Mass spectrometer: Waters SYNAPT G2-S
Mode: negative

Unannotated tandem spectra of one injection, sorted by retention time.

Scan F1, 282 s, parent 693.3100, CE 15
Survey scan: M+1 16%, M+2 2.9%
#1 603.025 / 76
#2 495.208 / 96
#3 429.091 / 69
#4 383.147 / 60
#5 366.745 / 112
#6 348.169 / 177
#7 347.168 / 417
#8 347.162 / 222
#9 346.156 / 347
#10 345.151 / 999
#11 258.042 / 61
#12 205.072 / 65
#13 140.985 / 87
#14 88.013 / 80

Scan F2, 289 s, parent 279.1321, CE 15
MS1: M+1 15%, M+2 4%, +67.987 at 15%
#1 262.163 / 172
#2 243.831 / 95
#3 238.760 / 95
#4 237.122 / 577
#5 233.082 / 89
#6 232.925 / 143
#7 215.034 / 244
#8 146.068 / 101
#9 143.067 / 95
#10 128.074 / 119
#11 126.964 / 95
#12 108.046 / 999
#13 107.991 / 107
#14 80.049 / 89

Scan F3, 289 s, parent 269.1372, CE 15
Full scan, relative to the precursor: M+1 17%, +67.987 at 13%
#1 269.138 / 507
#2 239.126 / 307
#3 225.151 / 507
#4 222.151 / 323
#5 186.028 / 338
#6 165.054 / 338
#7 163.037 / 999
#8 147.084 / 307
#9 145.064 / 353
#10 140.112 / 303
#11 136.015 / 492
#12 128.054 / 323
#13 127.052 / 292
#14 99.927 / 507

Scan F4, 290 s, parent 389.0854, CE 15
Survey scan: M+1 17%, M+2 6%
#1 389.086 / 999
#2 307.115 / 162
#3 263.127 / 148
#4 250.119 / 260
#5 248.104 / 239
#6 235.095 / 645
#7 233.080 / 208
#8 219.064 / 109
#9 218.093 / 112
#10 180.042 / 483
#11 167.034 / 331
#12 166.026 / 178
#13 137.025 / 133
#14 79.956 / 105

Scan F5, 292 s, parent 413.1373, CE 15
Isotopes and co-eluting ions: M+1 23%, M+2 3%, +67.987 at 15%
#1 347.156 / 43
#2 346.154 / 213
#3 345.151 / 999
#4 330.098 / 50
#5 324.296 / 28
#6 315.075 / 23
#7 285.130 / 35
#8 263.123 / 23
#9 248.096 / 53
#10 234.089 / 22
#11 175.025 / 24
#12 113.025 / 51
#13 85.031 / 27
#14 85.028 / 22

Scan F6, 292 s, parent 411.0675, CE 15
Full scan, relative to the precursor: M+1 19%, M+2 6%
#1 411.066 / 95
#2 367.134 / 40
#3 346.155 / 157
#4 345.151 / 999
#5 330.102 / 47
#6 329.096 / 161
#7 316.089 / 40
#8 285.131 / 38
#9 262.120 / 51
#10 247.097 / 34
#11 234.088 / 42
#12 233.080 / 49
#13 232.073 / 35
#14 113.024 / 93

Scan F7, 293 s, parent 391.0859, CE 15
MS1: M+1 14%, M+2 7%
#1 391.089 / 99
#2 346.156 / 122
#3 345.152 / 999
#4 267.131 / 216
#5 264.136 / 84
#6 250.118 / 61
#7 249.108 / 61
#8 234.083 / 62
#9 233.081 / 82
#10 195.064 / 100
#11 181.045 / 95
#12 180.044 / 141
#13 178.028 / 98
#14 167.034 / 61

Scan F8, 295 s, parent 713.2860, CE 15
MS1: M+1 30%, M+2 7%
#1 713.286 / 918
#2 347.158 / 24
#3 346.154 / 154
#4 345.151 / 999
#5 113.024 / 37

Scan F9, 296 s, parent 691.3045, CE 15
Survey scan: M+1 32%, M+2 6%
#1 347.157 / 21
#2 346.155 / 169
#3 345.151 / 999

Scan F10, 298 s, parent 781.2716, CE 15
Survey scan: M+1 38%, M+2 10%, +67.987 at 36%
#1 714.279 / 209
#2 713.287 / 823
#3 713.275 / 888
#4 671.488 / 595
#5 541.783 / 225
#6 447.329 / 282
#7 435.216 / 330
#8 432.436 / 201
#9 414.203 / 418
#10 400.223 / 298
#11 347.157 / 266
#12 346.154 / 515
#13 345.152 / 999
#14 345.144 / 241

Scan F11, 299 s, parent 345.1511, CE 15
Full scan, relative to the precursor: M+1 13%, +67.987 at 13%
#1 345.151 / 999
#2 327.143 / 40
#3 265.105 / 73
#4 250.082 / 126
#5 235.059 / 41
#6 223.089 / 36
#7 207.063 / 58
#8 179.070 / 36
#9 166.022 / 29
#10 165.017 / 102
#11 137.023 / 112
#12 137.019 / 51
#13 113.024 / 199
#14 85.030 / 45

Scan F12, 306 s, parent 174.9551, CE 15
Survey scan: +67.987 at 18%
#1 143.805 / 280
#2 135.079 / 559
#3 119.049 / 999
